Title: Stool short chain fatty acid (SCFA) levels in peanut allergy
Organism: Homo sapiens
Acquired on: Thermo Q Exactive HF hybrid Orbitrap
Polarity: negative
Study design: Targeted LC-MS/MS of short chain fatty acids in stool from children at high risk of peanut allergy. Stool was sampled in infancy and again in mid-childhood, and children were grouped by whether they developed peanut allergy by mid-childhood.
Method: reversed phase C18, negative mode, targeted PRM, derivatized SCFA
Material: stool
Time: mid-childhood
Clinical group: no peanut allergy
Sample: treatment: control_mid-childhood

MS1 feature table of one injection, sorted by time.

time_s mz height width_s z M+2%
522 249.9637 6.5e3 4 - -
522 159.9382 5.9e3 6 - -
522 333.0543 7.3e3 5 - -
522 343.9061 7.2e3 13 - -
522 198.0927 2.0e4 3 - -
522 190.9930 1.1e4 3 - -
523 235.8617 2.1e4 2 - -
523 170.9865 1.1e4 2 - -
523 194.9053 1.1e4 58 - -
523 237.0152 7.7e3 7 - -
523 224.9210 6.7e3 10 - -
523 260.0044 6.5e3 3 - -
523 253.0304 6.2e3 9 - -
523 379.0400 5.9e3 2 - -
523 317.0428 7.3e3 3 - -
523 283.0575 6.2e3 6 - -
523 159.0654 5.9e3 4 - -
523 429.8597 5.8e3 2 - -
523 154.9273 6.4e3 5 - -
523 347.0137 6.3e3 5 - -
523 217.0290 7.0e3 24 - -
524 235.9916 2.1e4 2 - -
524 217.1633 1.2e4 3 - -
524 343.0223 8.0e3 22 - -
524 221.8421 6.8e3 11 - -
524 208.0723 6.2e3 3 - -
524 418.3079 7.6e3 2 - -
524 185.0060 7.2e3 10 - -
524 207.8774 6.8e3 6 - -
524 193.9316 9.9e3 60 - -
524 386.1188 9.8e3 3 - -
524 222.8988 6.7e3 5 - -
524 275.9061 6.5e3 3 - -
525 226.9004 6.7e3 8 - -
525 153.8676 1.1e4 62 - -
525 195.0048 6.7e3 6 - -
525 271.0410 6.6e3 8 - -
525 307.8750 7.6e3 5 - -
525 343.0023 6.9e3 5 - -
525 197.0754 5.9e3 2 - -
526 347.0134 6.1e3 3 - -
526 369.0190 7.7e3 20 - -
526 325.9012 5.9e3 5 - -
527 403.8785 7.5e3 19 - -
527 164.8965 6.8e3 7 - -
527 349.0292 6.7e3 10 - -
527 377.0444 6.5e3 5 - -
527 174.9968 1.1e4 27 - -
527 278.9899 7.4e3 20 - -
527 209.9202 7.1e3 2 - -
527 249.9638 5.9e3 3 - -
527 235.8610 2.1e4 5 - -
527 324.0170 9.2e3 51 - -
527 207.8774 7.0e3 1 - -
527 314.8741 6.8e3 9 - -
527 222.9832 6.2e3 3 - -
527 351.1927 2.6e4 3 - -
527 305.1872 1.1e4 3 - -
527 443.0163 6.6e3 5 - -
528 321.9036 6.0e3 3 - -
528 465.2468 1.3e4 4 - -
528 302.8991 8.2e3 6 - -
528 183.0063 7.8e3 3 - -
528 260.9802 6.7e3 4 - -
528 367.7687 5.9e3 2 - -
528 365.7713 2.4e4 3 - -
528 181.9756 1.1e4 6 - -
528 184.8891 7.0e3 8 - -
528 155.8647 6.6e3 7 - -
528 441.0206 6.5e3 2 - -
528 436.8774 6.3e3 10 - -
528 375.0287 6.3e3 11 - -
528 200.9190 5.9e3 3 - -
529 257.0252 1.1e4 58 - -
529 282.9778 1.1e4 31 - -
529 207.0246 6.6e3 6 - -
529 284.9804 6.3e3 3 - -
529 190.9931 2.4e4 13 - -
529 305.0069 2.2e4 40 - -
529 264.8809 1.6e4 4 - -
529 219.8450 1.1e4 41 - -
529 174.9980 9.5e3 3 - -
529 360.9938 6.8e3 2 - -
529 297.0167 7.2e3 11 - -
529 311.0163 6.9e3 8 - -
529 356.0234 6.4e3 2 - -
529 150.9459 6.1e3 1 - -
530 306.9822 1.8e4 8 - -
530 317.0429 7.6e3 9 - -
530 215.8864 6.2e3 3 - -
530 170.9866 1.7e4 8 - -
530 472.1588 1.4e4 3 - -
530 393.0195 8.6e3 26 - -
530 151.0391 6.2e3 4 - -
530 329.0430 7.7e3 20 - -
530 409.0141 6.0e3 3 - -
530 189.8700 6.0e3 2 - -
530 325.9011 7.1e3 4 - -
530 227.0112 6.8e3 2 - -
530 241.0720 5.9e3 2 - -
